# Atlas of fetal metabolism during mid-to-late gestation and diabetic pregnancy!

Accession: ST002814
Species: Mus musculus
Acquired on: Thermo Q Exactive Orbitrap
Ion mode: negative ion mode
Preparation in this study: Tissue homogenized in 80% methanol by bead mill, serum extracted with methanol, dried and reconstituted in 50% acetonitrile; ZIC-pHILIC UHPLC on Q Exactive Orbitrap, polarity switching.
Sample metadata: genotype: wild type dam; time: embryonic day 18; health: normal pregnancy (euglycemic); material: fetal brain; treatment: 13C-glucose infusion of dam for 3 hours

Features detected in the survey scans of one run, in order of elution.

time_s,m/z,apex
1136,760.6177,1.7e4
1136,569.6978,1.7e4
1136,363.8259,1.7e4
1136,638.6549,1.6e4
1139,115.9736,2.0e5
1139,474.7262,1.9e5
1139,116.9619,1.8e5
1139,536.7258,1.8e5
1139,242.8931,1.5e5
1139,512.6813,1.3e5
1139,360.8594,1.2e5
1139,160.9694,1.0e5
1139,194.9472,9.4e4
1139,422.7946,9.3e4
1139,574.6814,9.2e4
1139,400.8126,8.9e4
1139,232.9032,8.8e4
1139,198.9339,7.8e4
1139,538.7239,7.4e4
1139,116.9405,7.4e4
1139,674.6369,7.0e4
1139,116.9611,7.0e4
1139,159.0044,7.0e4
1139,236.8992,6.8e4
1139,160.9543,6.7e4
1139,154.9342,6.1e4
1139,514.6794,6.0e4
1139,236.8717,5.8e4
1139,432.7343,5.7e4
1139,198.9128,5.5e4
1139,116.9644,5.4e4
1139,696.6187,5.1e4
1139,184.9335,4.9e4
1139,340.8106,4.9e4
1139,198.9110,4.8e4
1139,236.8688,4.6e4
1139,576.6792,4.6e4
1139,160.9528,4.5e4
1139,376.8072,4.4e4
1139,236.8218,4.4e4
1139,196.9239,4.3e4
1139,634.6187,4.2e4
1139,141.9527,3.6e4
1139,118.9997,3.6e4
1139,97.9631,3.6e4
1139,660.6616,3.4e4
1139,134.9235,3.1e4
1139,222.0189,3.0e4
1139,302.8553,3.0e4
1139,244.8911,3.0e4
1139,276.8931,3.0e4
1139,758.6187,2.8e4
1139,139.9916,2.8e4
1139,141.9776,2.8e4
1139,818.5547,2.8e4
1139,210.8799,2.8e4
1139,303.8240,2.8e4
1139,184.9862,2.7e4
1139,720.6630,2.4e4
1139,115.0147,2.4e4
1139,240.8615,2.3e4
1139,118.9700,2.3e4
1139,198.9221,2.1e4
1139,756.5556,2.1e4
1139,628.6627,2.1e4
1139,478.7223,2.0e4
1139,139.9560,2.0e4
1139,856.5092,1.9e4
1139,750.5477,1.8e4
1139,647.6404,1.8e4
1139,639.6512,1.8e4
1139,125.9579,1.7e4
1139,118.9411,1.7e4
1139,509.7282,1.7e4
1143,116.9431,2.2e5
1143,134.9681,1.0e5
1143,156.9375,9.3e4
1143,174.9220,8.5e4
1143,182.9898,7.5e4
1143,636.6814,7.1e4
1143,266.0088,6.5e4
1143,116.9674,6.0e4
1143,202.9160,5.5e4
1143,72.9702,5.3e4
1143,198.8747,5.1e4
1143,620.7076,5.0e4
1143,638.6799,4.8e4
1143,238.8830,4.3e4
1143,614.6346,3.8e4
1143,154.8937,3.7e4
1143,440.7667,3.4e4
1143,598.7260,2.9e4
1143,500.7685,2.6e4
1143,524.7037,2.5e4
1143,736.5721,2.3e4
1143,378.7668,2.3e4
1143,190.8899,2.2e4
1143,554.6707,2.0e4
1143,220.8516,1.9e4
1143,150.9450,1.9e4
1143,220.9263,1.8e4
1143,384.8392,1.8e4
1143,489.7515,1.8e4
1146,116.9448,2.2e5
1146,116.9532,1.8e5
1146,172.9151,1.0e5
1146,160.9266,6.9e4
1146,160.9709,6.6e4
1146,150.9574,5.3e4
1146,612.6372,4.3e4
1146,676.6348,3.9e4
1146,712.5925,3.5e4
1146,636.6499,2.8e4
1146,736.6370,2.7e4
1146,650.5921,2.6e4
1146,834.5307,2.4e4
1146,552.6731,2.4e4
1146,738.6363,1.9e4
1146,617.6707,1.7e4
1146,182.9942,1.6e4
1146,720.5981,1.5e4
1150,116.9718,1.9e5
1150,698.6177,3.1e4
1150,635.6495,2.5e4
1150,636.6176,2.1e4
1150,586.6709,1.9e4
1153,116.9495,6.4e4
1153,116.9756,4.0e4
1153,796.5749,3.2e4
1153,714.5906,2.3e4
1153,158.9353,1.9e4
1156,516.7169,2.3e4
1156,497.7386,1.8e4
1156,105.9340,1.0e4
1160,517.7157,2.5e4
1160,628.6609,1.5e4
1160,178.9013,1.4e4
1163,182.9382,3.0e4
1167,182.9704,5.3e4
1170,182.8962,2.2e4
1170,182.9425,1.5e4
1170,117.9528,1.2e4
1174,184.9504,2.0e4
1174,160.9709,1.7e4
1174,72.9752,1.4e4
1174,534.7067,9.7e3
1177,182.9537,5.7e4
1177,514.7061,1.8e4
1177,370.8023,1.6e4
1177,496.7514,1.2e4
1177,522.7232,1.1e4
1177,583.6882,1.0e4
1177,359.8005,9.3e3
1181,182.9356,7.4e4
1181,182.9952,2.2e4
1181,94.9686,1.4e4
1181,372.7912,1.1e4
1181,403.9199,1.1e4
1184,294.8495,2.6e4
1184,340.8275,2.3e4
1184,182.9470,2.3e4
1184,234.9014,9.3e3
1187,380.8199,2.4e4
1187,498.7335,2.1e4
1187,336.8066,1.9e4
1187,272.8359,1.7e4
1187,392.7715,1.6e4
1187,470.7581,1.3e4
1187,518.7318,1.3e4
1191,376.7966,2.4e4
1191,266.8910,1.5e4
1191,482.7584,1.5e4
1191,240.8811,1.3e4
1191,306.0743,1.2e4
1191,466.7584,1.1e4
1191,354.8165,1.1e4
1191,436.7855,1.1e4
1191,303.9643,1.1e4
1191,270.8470,1.0e4
1191,362.8188,9.3e3
1194,254.8610,4.4e4
1194,382.8154,4.2e4
1194,442.7653,1.8e4
1194,324.8537,1.4e4
1194,348.8369,1.0e4
1194,454.7851,1.0e4
1194,354.8281,9.9e3
1197,304.8675,4.7e4
1197,278.8756,4.5e4
1197,298.8747,3.7e4
1197,360.8224,3.0e4
1197,448.7866,2.3e4
1197,320.8315,2.1e4
1197,256.8614,1.6e4
1197,426.7924,1.6e4
1197,364.8462,1.5e4
1197,343.9566,1.5e4
1197,338.8425,1.3e4
1197,332.8631,1.2e4
1197,280.8734,1.1e4
1197,458.7974,1.1e4
1197,387.9465,1.0e4
1197,466.7849,1.0e4
1197,502.7571,9.9e3
1201,326.8492,7.4e4
1201,210.9243,5.0e4
1201,216.9293,5.0e4
1201,222.9090,2.9e4
1201,344.8488,2.9e4
1201,192.9139,1.3e4
1201,103.9971,1.1e4
1201,328.8470,1.1e4
1201,386.8240,9.7e3
1204,238.8872,4.7e4
1204,270.8914,4.3e4
1204,282.9012,2.8e4
1204,250.9170,2.5e4
1204,366.8416,2.4e4
1204,184.9340,1.9e4
1204,206.9094,1.8e4
1204,174.9161,1.7e4
1204,287.9908,1.6e4
1204,178.9321,1.4e4
1204,306.0011,1.4e4
1204,310.8833,1.3e4
1204,410.8193,1.3e4
1204,409.9282,1.1e4
1204,187.9324,9.6e3
1204,348.8710,9.4e3
1208,244.9040,1.1e5
1208,262.9019,4.7e4
1208,183.0277,2.4e4
1208,370.8500,2.0e4
1208,240.8880,1.6e4
1208,240.9201,1.4e4
1208,292.8732,1.3e4
1208,432.8124,1.3e4
1208,322.8689,1.3e4
1208,330.8575,1.3e4
1208,264.8997,1.2e4
1208,349.9906,9.8e3
1212,310.8754,4.9e4
1212,288.8934,2.6e4
1212,328.8760,2.3e4
1212,392.8319,1.7e4
1212,304.8584,1.5e4
1212,196.9301,1.4e4
1212,393.9541,1.3e4
1215,327.9829,2.0e4
1219,350.8679,1.8e4
1219,184.9292,1.1e4
1222,182.9787,2.5e4
1226,182.9546,6.1e4
1226,123.9445,2.0e4
1226,182.9432,1.8e4
1226,143.9136,1.5e4
1226,96.9583,1.2e4
1229,182.9865,5.1e4
1233,118.0071,1.3e4
1236,118.9496,1.9e4
1236,78.9572,1.8e4
1239,182.9357,6.1e4
1239,260.9220,1.0e4
1243,200.9555,6.8e4
1243,254.9293,2.0e4
1243,166.0598,1.1e4
1247,160.9628,2.0e4
1250,224.9460,9.5e3
1254,184.9881,1.9e4
1254,224.9137,1.6e4
1254,316.8904,1.5e4
1257,182.9370,4.6e4
1264,194.9505,1.2e5
1264,300.9146,1.7e4
1267,254.9174,1.3e5
1267,140.9761,8.7e4
1267,171.9583,1.4e4
1267,166.0598,1.2e4
1267,125.0225,9.7e3
1271,234.9309,1.8e4
1271,258.9462,1.6e4
1271,232.9353,1.0e4
1274,194.9625,1.9e4
1274,142.9612,1.8e4
1274,136.9602,1.3e4
1274,138.9809,1.2e4
1274,342.8702,1.1e4
1274,156.9468,9.9e3
1278,352.8916,1.3e4
1278,182.9970,1.3e4
1281,120.9704,1.6e5
1281,178.9736,2.8e4
1281,158.9420,2.2e4
1281,208.9519,1.1e4
1285,182.9549,5.8e4
1285,154.9578,5.2e4
1285,296.8804,1.7e4
1288,266.9276,2.8e4
1288,182.9460,1.9e4
1288,276.9245,1.4e4
1292,134.9836,6.9e4
1292,154.9702,3.8e4
1292,234.9430,3.6e4
1292,300.9027,1.4e4
1292,173.9681,1.2e4
1292,165.9414,9.7e3
1295,276.8996,2.0e4
1295,166.0597,1.3e4
1298,176.9400,2.5e4
1302,250.9460,2.2e5
1302,251.9454,2.3e4
1302,256.9142,1.1e4
1305,372.8739,1.5e4
1305,94.9686,1.1e4
1309,284.0468,1.2e4
1312,152.9816,3.6e4
1312,198.9477,1.5e4
1316,172.9684,2.2e5
1316,312.9080,1.7e4
1316,328.8856,1.4e4
1320,294.9096,3.9e4
1320,192.9176,1.3e4
1320,129.0367,9.9e3
1323,212.9485,2.2e4
1323,232.9478,2.1e4
1323,76.9896,1.3e4
1323,388.8509,1.1e4
1323,316.8801,1.0e4
1326,288.0685,2.0e4
1326,234.9554,1.1e4
1326,370.8903,1.0e4
1330,168.9592,4.4e4
1330,192.9740,2.2e4
1330,255.9169,1.3e4
1330,174.9725,9.7e3
1330,83.9924,9.2e3
1333,292.9144,1.7e4
1333,268.9186,1.2e4
1333,94.9814,1.2e4
1337,112.9341,1.2e4
1340,182.9462,6.7e4
1340,182.9752,4.9e4
1340,252.9419,2.4e4
1340,123.0544,1.4e4
1340,182.9974,1.0e4
1340,245.9758,9.5e3
1344,99.0182,1.6e4
1344,111.0545,1.0e4
1344,96.9954,9.3e3
1347,182.9786,2.4e4
1347,182.9430,2.1e4
1347,75.9929,1.2e4
1350,176.9340,4.4e4
1354,134.9591,4.4e4
1354,114.9497,4.3e4
1354,132.9823,2.4e4
1354,272.9149,1.0e4
1357,90.9695,2.1e5
1357,156.9411,1.8e5
1357,140.9636,1.5e5
1357,180.9562,1.1e5
1357,222.9133,1.1e5
1357,74.9921,7.5e4
1357,148.9599,3.2e4
1357,280.9038,3.1e4
1357,158.9741,2.9e4
1357,188.9525,2.5e4
1357,238.9468,2.1e4
1357,214.9319,2.0e4
1357,172.9747,2.0e4
1357,312.8998,2.0e4
1357,166.0598,1.8e4
1357,306.8953,1.7e4
1357,190.9169,1.5e4
1357,206.9356,1.3e4
1357,152.9692,1.1e4
1357,115.0494,1.0e4
1357,330.0070,9.6e3
1357,100.0022,9.5e3
1361,106.0392,9.5e4
1361,109.0388,8.6e4
1361,246.9281,7.4e4
1361,83.0233,5.3e4
1361,136.0496,4.3e4
1361,268.0694,3.9e4
1361,125.0337,3.4e4
1361,148.0496,3.2e4
1361,262.9057,3.1e4
1361,113.0337,2.8e4
1361,122.0340,2.7e4
1361,132.0547,2.7e4
1361,107.0232,2.5e4
1361,134.0340,2.4e4
1361,305.9921,2.2e4
1361,256.8891,2.0e4
1361,110.0341,2.0e4
1361,95.0232,2.0e4
1361,97.0389,2.0e4
1361,108.0184,1.9e4
1361,163.0605,1.8e4
